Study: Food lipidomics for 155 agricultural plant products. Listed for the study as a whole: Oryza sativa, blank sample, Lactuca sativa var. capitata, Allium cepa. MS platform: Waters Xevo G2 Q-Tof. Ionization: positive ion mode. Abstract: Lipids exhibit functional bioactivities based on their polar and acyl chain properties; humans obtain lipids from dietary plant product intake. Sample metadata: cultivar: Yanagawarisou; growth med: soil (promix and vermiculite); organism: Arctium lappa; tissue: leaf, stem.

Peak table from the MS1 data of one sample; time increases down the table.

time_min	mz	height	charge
10.15	951.865	3.1e2	-
10.15	985.907	2.9e2	-
10.15	1036.899	4.0e2	1
10.15	167.038	3.4e2	-
10.16	125.101	3.4e2	-
10.16	575.496	3.4e2	-
10.17	926.870	2.8e2	-
10.17	747.607	6.0e2	1
10.17	170.131	5.8e2	-
10.17	536.438	5.6e2	-
10.17	886.846	5.4e2	-
10.18	170.122	5.8e2	-
10.18	171.149	3.6e2	-
10.18	673.468	3.3e2	-
10.18	537.435	3.2e2	-
10.18	716.505	4.3e2	-
10.18	911.845	3.2e2	-
10.18	719.476	3.0e2	-
10.18	183.147	2.9e2	-
10.19	1089.934	1.2e3	1
10.19	884.856	1.1e3	-
10.19	190.958	1.0e3	-
10.19	1137.768	8.1e2	-
10.19	885.832	7.4e2	-
10.19	758.569	4.1e2	-
10.19	537.448	3.7e2	-
10.19	695.451	3.9e2	-
10.19	1076.909	2.8e2	-
10.20	1090.968	8.1e2	-
10.20	712.488	5.7e2	-
10.20	169.128	4.2e2	-
10.20	912.871	3.6e2	-
10.20	749.616	3.3e2	-
10.20	1573.436	5.6e2	-
10.20	886.833	4.0e2	-
10.21	1090.922	9.1e2	-
10.21	536.436	6.1e2	-
10.21	688.495	4.0e2	-
10.22	893.531	7.6e2	-
10.22	691.508	5.2e2	-
10.22	111.094	2.9e2	-
10.22	207.157	3.3e2	-
10.22	739.722	3.3e2	-
10.23	690.502	1.0e3	-
10.23	1091.940	7.6e2	-
10.23	747.629	2.8e2	-
10.23	1139.787	5.4e2	-
10.23	908.885	3.5e2	-
10.24	1572.425	4.2e2	-
10.24	536.428	3.8e2	-
10.24	893.548	3.5e2	-
10.24	908.508	5.0e2	-
10.24	935.877	3.0e2	-
10.25	1322.289	3.9e2	-
10.25	575.494	3.5e2	-
10.25	188.956	1.2e3	-
10.25	1575.422	7.0e2	-
10.25	716.528	3.0e2	-
10.26	410.385	8.7e2	-
10.26	738.706	6.5e2	-
10.26	747.600	4.2e2	-
10.26	780.560	3.9e2	-
10.26	139.123	3.1e2	-
10.26	712.492	7.5e2	-
10.26	536.448	3.6e2	-
10.27	1574.440	7.6e2	1
10.27	1091.956	4.2e2	-
10.27	129.102	3.7e2	-
10.28	1051.916	6.0e2	-
10.28	716.514	4.2e2	-
10.28	1573.449	7.0e2	-
10.28	1089.915	6.7e2	-
10.28	279.160	6.1e2	-
10.28	907.541	4.6e2	-
10.29	188.959	6.5e2	-
10.29	149.023	6.5e2	-
10.29	1573.423	5.7e2	-
10.29	1576.416	5.0e2	1
10.29	894.550	4.0e2	-
10.29	758.551	3.9e2	-
10.29	697.480	2.9e2	-
10.29	392.283	4.5e2	-
10.29	241.203	3.4e2	-
10.30	147.932	1.1e3	-
10.30	171.151	5.2e2	-
10.30	410.382	4.6e2	-
10.30	695.474	3.9e2	-
10.30	151.122	3.4e2	-
10.30	1574.452	7.1e2	-
10.30	893.535	6.3e2	-
10.30	125.106	4.6e2	-
10.30	338.344	4.3e2	-
10.31	1089.941	3.2e2	-
10.31	535.430	3.0e2	-
10.31	710.481	3.8e2	-
10.31	1572.400	3.4e2	-
10.32	872.580	1.2e3	1
10.32	188.955	9.4e2	-
10.32	696.466	3.8e2	1
10.32	111.091	4.6e2	-
10.32	1574.384	3.4e2	-
10.32	536.442	6.6e2	-
10.32	169.134	4.5e2	-
10.33	410.379	3.6e2	-
10.33	279.160	3.4e2	-
10.33	1575.398	2.8e2	-
10.34	149.020	1.0e3	-
10.34	1322.233	3.6e2	-
10.34	715.496	3.4e2	-
10.34	780.551	3.2e2	-
10.34	1578.424	3.9e2	-
10.34	207.161	3.3e2	-
10.35	835.835	3.6e2	-
10.35	111.093	3.4e2	-
10.36	188.959	9.3e2	-
10.36	190.960	6.2e2	-
10.36	893.520	4.4e2	-
10.36	1048.909	4.0e2	-
10.36	279.155	3.1e2	-
10.36	872.566	7.4e2	-
10.36	666.721	5.8e2	-
10.36	798.777	5.5e2	-
10.36	962.887	3.9e2	-
10.36	139.124	3.3e2	-
10.36	782.562	5.3e2	-
10.36	716.513	3.3e2	-
10.37	410.386	4.3e2	-
10.37	575.498	4.1e2	-
10.37	129.105	2.9e2	-
10.38	695.466	4.8e2	-
10.38	837.800	3.2e2	-
10.38	697.459	2.9e2	-
10.39	690.505	1.1e3	-
10.39	1322.263	5.9e2	-
10.39	207.154	2.8e2	-
10.39	151.124	6.7e2	-
10.39	536.433	6.3e2	-
10.39	697.482	3.0e2	-
10.40	536.447	3.7e2	-
10.40	873.582	3.5e2	-
10.40	170.129	1.3e3	-
10.40	149.021	7.1e2	-
10.40	961.893	4.5e2	-
10.40	1493.058	4.1e2	-
10.41	928.891	6.3e2	-
10.41	139.123	3.4e2	-
10.41	871.576	1.2e3	-
10.41	960.896	7.8e2	-
10.41	977.708	7.5e2	1
10.41	975.711	4.1e2	-
10.41	392.290	3.8e2	-
10.41	158.152	3.4e2	-
10.41	114.089	2.9e2	-
10.42	171.139	3.4e2	-
10.42	149.024	8.2e2	-
10.42	715.512	4.4e2	-
10.42	893.549	4.2e2	-
10.42	780.556	3.3e2	-
10.42	613.590	3.3e2	-
10.43	129.105	3.3e2	-
10.43	689.492	3.2e2	-
10.43	169.136	7.8e2	-
10.43	758.565	4.5e2	-
10.44	927.860	8.4e2	-
10.44	975.722	6.9e2	-
10.44	912.875	4.3e2	-
10.44	536.420	3.3e2	-
10.44	975.702	9.6e2	1
10.44	927.875	6.4e2	-
10.44	167.033	6.0e2	-
10.44	900.861	4.0e2	-
10.44	241.206	3.7e2	-
10.44	128.106	3.6e2	-
10.44	698.495	3.3e2	-
10.44	338.344	2.9e2	-
10.45	149.931	1.1e3	-
10.45	928.867	1.1e3	-
10.45	118.083	3.7e2	-
10.45	913.872	4.9e2	-
10.45	688.492	3.7e2	-
10.45	535.437	3.0e2	-
10.46	690.517	5.4e2	-
10.46	536.439	3.6e2	-
10.46	199.175	2.8e2	-
10.46	922.895	5.9e2	-
10.46	183.146	3.2e2	-
10.47	714.505	1.2e3	-
10.47	1321.217	4.1e2	-
10.47	889.872	4.0e2	-
10.48	712.478	7.2e2	1
10.48	799.787	4.5e2	-
10.48	912.849	9.4e2	-
10.48	690.500	6.0e2	-
10.48	839.822	3.5e2	-
10.48	409.380	9.2e2	-
10.48	893.558	6.6e2	-
10.48	895.538	3.7e2	-
10.49	871.574	1.2e3	-
10.49	427.379	3.2e2	-
10.50	147.936	7.5e2	-
10.50	716.523	5.1e2	-
10.50	149.028	4.0e2	-
10.50	758.553	4.0e2	-
10.50	537.446	2.9e2	-
10.50	986.931	2.9e2	-
10.51	927.854	4.2e2	-
10.51	975.689	2.8e2	-
10.51	690.510	9.5e2	-
10.51	913.864	5.3e2	-
10.51	1322.221	3.6e2	-
10.51	597.481	3.0e2	-
10.51	715.506	6.6e2	-
10.51	912.866	3.7e2	-
10.52	338.345	3.6e2	-
10.52	139.121	5.9e2	-
10.52	167.036	4.8e2	-
10.52	888.840	3.3e2	-
10.53	279.157	4.0e2	-
10.53	691.510	5.4e2	-
10.54	129.104	4.8e2	-
10.54	111.084	6.0e2	-
10.54	716.512	4.1e2	-
10.54	188.959	1.1e3	-
10.54	907.906	6.0e2	-
10.54	695.461	3.1e2	1
10.54	125.110	2.8e2	-
10.55	758.567	5.0e2	-
10.55	1126.052	4.9e2	-
10.55	958.937	4.1e2	-
10.56	167.033	5.0e2	-
10.56	691.519	2.9e2	-
10.56	169.133	6.3e2	-
10.56	712.476	5.0e2	-
10.57	190.957	9.2e2	-
10.57	957.956	8.4e2	-
10.57	1125.054	7.3e2	-
10.57	715.516	4.7e2	-
10.57	139.125	4.5e2	-
10.58	536.434	7.9e2	-
10.58	1012.935	3.0e2	-
10.58	871.562	9.7e2	-
10.58	712.496	7.6e2	-
10.58	719.459	4.3e2	-
10.58	738.712	3.3e2	-
10.59	1125.011	4.3e2	-
10.59	758.587	3.6e2	-
10.59	155.116	2.8e2	-
10.59	1126.057	5.1e2	-
10.59	958.948	3.8e2	-
10.59	782.570	2.9e2	-
10.60	125.107	3.6e2	-
10.60	167.037	3.3e2	-
10.60	712.507	3.2e2	-
10.60	149.932	1.1e3	-
10.60	715.505	4.1e2	-
10.60	111.090	3.3e2	-
10.61	1460.409	3.9e2	-
10.61	796.764	6.6e2	-
10.61	190.963	4.9e2	-
10.61	713.498	3.6e2	-
10.61	739.724	3.5e2	-
10.62	1459.386	5.0e2	-
10.62	872.585	8.0e2	-
10.62	535.432	4.2e2	-
10.62	171.148	4.1e2	-
10.63	410.386	1.0e3	-
10.63	147.934	6.4e2	-
10.63	279.161	3.4e2	-
10.63	575.503	3.3e2	-
10.63	690.505	1.1e3	-
10.63	1321.234	3.3e2	1
10.64	714.508	9.7e2	-
10.64	712.492	7.9e2	-
10.64	738.705	5.4e2	-
10.64	118.085	3.9e2	-
10.64	913.866	3.7e2	-
10.65	536.434	4.6e2	-
10.65	241.203	4.4e2	-
10.65	912.862	3.5e2	-
10.65	893.538	6.4e2	-
10.65	338.335	2.9e2	-
10.65	427.384	2.9e2	-
10.65	695.471	5.7e2	-
10.65	936.890	3.1e2	-
10.66	871.597	9.5e2	-
10.66	207.161	4.4e2	-
10.66	128.108	3.3e2	-
10.66	872.564	5.8e2	-
10.66	913.880	3.8e2	-
10.66	814.807	3.5e2	-
10.67	169.127	9.7e2	-
10.67	893.574	3.6e2	-
10.67	443.450	3.2e2	-
10.67	167.035	1.2e3	-
10.68	1442.461	7.0e2	1
10.68	813.839	5.4e2	-
10.68	712.476	5.2e2	-
10.68	114.091	2.9e2	-
10.68	190.959	8.7e2	-
10.68	1441.440	6.4e2	-
10.68	575.497	4.4e2	-
10.68	758.560	3.6e2	-
10.68	690.503	1.1e3	-
10.68	696.453	4.1e2	-
10.68	130.050	3.0e2	-
10.69	715.507	5.4e2	-
10.69	1423.492	4.0e2	1
10.70	872.590	4.8e2	-
10.70	1442.435	4.6e2	-
10.70	758.592	3.5e2	-
10.70	241.204	3.0e2	-
10.70	139.123	4.9e2	-
10.70	392.293	4.4e2	-
10.70	717.433	3.0e2	-
10.70	151.124	2.9e2	-
10.71	963.908	3.9e2	-
10.71	738.714	3.6e2	-
10.71	170.129	1.2e3	-
10.71	149.932	1.0e3	-
10.71	536.440	5.4e2	-
10.71	761.784	5.1e2	-
10.71	167.034	3.4e2	-
10.71	129.104	3.0e2	-
10.71	125.110	3.4e2	-
10.72	147.932	1.0e3	-
10.72	188.959	1.0e3	-
10.72	691.507	4.8e2	-
10.72	761.760	3.1e2	-
10.72	1127.064	1.4e3	-
10.72	188.956	8.9e2	-
10.72	712.505	6.1e2	-
10.72	936.902	3.2e2	-
10.73	872.577	9.9e2	-
10.73	936.881	4.9e2	-
10.73	443.461	9.6e2	-
10.73	690.522	3.9e2	-
10.73	813.807	3.6e2	-
10.74	392.283	7.2e2	-
10.74	758.579	5.5e2	-
10.74	780.544	5.1e2	-
10.74	717.526	3.3e2	-
10.74	1442.426	3.0e2	-
10.74	1128.039	5.1e2	-
10.74	410.394	4.6e2	-
10.74	111.092	3.6e2	-
10.74	761.796	2.8e2	-
10.75	782.575	5.4e2	-
10.76	391.283	1.4e3	-
10.76	714.497	8.3e2	-
10.76	207.161	3.6e2	-
10.76	139.122	4.0e2	-
10.76	1128.085	3.4e2	-
10.76	427.377	3.0e2	-
10.77	758.570	4.8e2	-
10.77	712.496	4.1e2	-
10.77	936.842	3.9e2	-
10.77	279.154	2.8e2	-
10.77	129.105	4.3e2	-
10.77	744.767	3.2e2	-
10.77	171.150	3.1e2	-
10.78	921.876	4.4e2	-
10.80	714.509	1.3e3	-
10.80	410.377	5.2e2	-
10.80	111.090	4.8e2	-
10.80	938.870	4.6e2	-
10.80	190.957	9.4e2	-
10.80	1129.082	3.1e2	-
10.81	714.494	9.9e2	-
10.81	807.770	3.4e2	-
10.81	688.492	3.3e2	1
10.82	782.565	3.3e2	-
10.82	979.919	3.3e2	-
10.82	599.501	3.0e2	-
10.82	149.935	4.8e2	-
10.82	872.590	3.8e2	-
10.82	129.100	3.0e2	-
10.83	167.033	7.6e2	-
10.83	894.539	3.4e2	-
10.83	862.840	6.3e2	-
10.83	719.456	5.5e2	-
10.83	758.557	5.0e2	-
10.83	536.437	4.4e2	-
10.83	715.516	3.9e2	1
10.83	149.926	3.6e2	-
10.84	391.284	1.4e3	1
10.84	936.897	3.7e2	-
10.84	873.567	3.1e2	-
10.85	871.589	9.7e2	-
10.85	716.520	5.5e2	1
10.85	688.483	4.2e2	-
10.85	149.930	9.3e2	-
10.85	450.353	3.0e2	-
10.86	691.503	4.7e2	-
10.86	689.521	4.2e2	-
10.86	207.156	3.2e2	-
10.87	695.444	3.5e2	-
10.87	758.574	3.8e2	-
10.87	950.909	3.2e2	1
10.87	862.855	8.4e2	1
10.87	188.956	7.5e2	-
